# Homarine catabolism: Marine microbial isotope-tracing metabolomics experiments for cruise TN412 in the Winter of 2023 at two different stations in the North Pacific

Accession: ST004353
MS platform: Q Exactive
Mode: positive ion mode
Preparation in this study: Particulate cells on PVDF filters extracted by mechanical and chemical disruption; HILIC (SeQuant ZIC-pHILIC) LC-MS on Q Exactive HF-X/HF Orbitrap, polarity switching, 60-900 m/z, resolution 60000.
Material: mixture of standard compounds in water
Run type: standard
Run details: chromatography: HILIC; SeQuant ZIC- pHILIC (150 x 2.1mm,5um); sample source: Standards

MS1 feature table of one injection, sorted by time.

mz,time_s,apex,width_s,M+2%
139.098,291,5.1e4,17,-
99.067,291,4.9e4,5,-
167.093,291,4.7e4,6,-
100.051,291,3.9e4,17,-
135.102,291,3.2e4,90,-
99.075,291,2.9e4,7,-
362.023,292,2.9e4,11,-
139.123,293,3.4e4,26,-
102.034,293,2.6e4,16,-
102.055,293,2.4e4,26,-
130.050,294,9.5e4,31,-
112.421,294,5.3e4,6,-
125.091,294,3.0e4,9,-
112.175,295,7.0e4,11,-
112.050,295,4.4e4,12,-
481.187,296,3.3e4,10,-
116.071,297,5.2e4,80,-
126.092,297,4.9e4,84,-
114.128,297,3.5e4,24,-
149.117,297,3.5e4,11,-
157.097,297,2.6e4,32,-
250.051,298,2.7e4,12,-
148.087,298,2.7e4,8,-
256.059,300,4.6e4,21,-
97.040,300,4.4e4,20,-
315.301,300,4.2e4,35,-
109.102,300,3.8e4,5,-
354.099,300,3.1e4,10,-
290.086,301,1.5e5,14,-
564.145,301,5.3e4,18,-
139.018,301,5.3e4,27,-
150.027,301,3.8e4,16,-
158.154,301,3.4e4,15,-
288.290,301,2.4e4,8,-
112.421,302,5.6e4,10,-
105.045,302,4.1e4,17,-
540.067,302,3.0e4,18,-
123.978,302,2.6e4,15,-
68.050,303,7.0e4,36,-
267.120,303,4.5e4,25,-
266.968,303,3.8e4,21,-
89.060,303,3.3e4,8,-
176.035,303,2.9e4,16,-
82.014,304,3.6e4,22,-
421.150,306,7.9e4,12,-
372.078,306,4.5e4,17,-
260.940,306,4.2e4,7,-
266.007,306,3.2e4,9,-
106.066,306,3.2e4,5,-
130.086,307,3.2e4,12,-
115.076,307,3.0e4,8,-
897.990,307,3.0e4,20,-
119.036,307,1.0e5,26,-
112.421,307,6.0e4,5,-
576.138,307,4.1e4,23,-
102.055,307,2.8e4,12,-
196.002,308,3.9e4,16,-
215.088,308,3.7e4,18,-
362.093,308,3.2e4,4,-
159.030,309,4.0e4,22,-
630.035,309,3.5e4,5,-
112.175,310,7.1e4,7,-
392.288,310,4.4e4,82,-
67.042,310,3.5e4,14,-
163.076,311,4.5e4,35,-
227.177,311,3.6e4,26,-
358.234,311,3.6e4,8,-
282.030,311,3.5e4,16,-
232.119,312,2.4e5,4,-
128.082,312,2.4e5,5,-
111.056,312,2.3e5,4,-
89.072,312,2.1e5,4,-
126.103,312,1.9e5,5,-
109.076,312,1.9e5,5,-
114.066,312,1.8e5,5,-
143.082,312,1.7e5,7,-
75.056,312,1.7e5,42,-
195.088,312,1.5e5,5,-
81.045,312,1.5e5,10,-
100.051,312,1.4e5,6,-
195.123,312,1.3e5,9,-
87.056,312,1.3e5,11,-
233.114,312,1.2e5,7,-
129.066,312,1.1e5,5,-
107.061,312,1.1e5,6,-
99.092,312,1.0e5,5,-
144.077,312,1.0e5,7,-
228.124,312,9.3e4,5,-
100.040,312,8.6e4,6,-
217.107,312,8.0e4,18,-
111.067,312,7.0e4,19,-
257.151,312,6.9e4,5,-
60.045,312,6.7e4,24,-
96.045,312,6.5e4,15,-
153.139,312,4.7e4,57,-
139.050,312,4.4e4,23,-
70.066,313,8.9e4,38,-
645.205,313,8.1e4,6,-
498.049,313,7.1e4,15,-
550.932,313,5.8e4,13,-
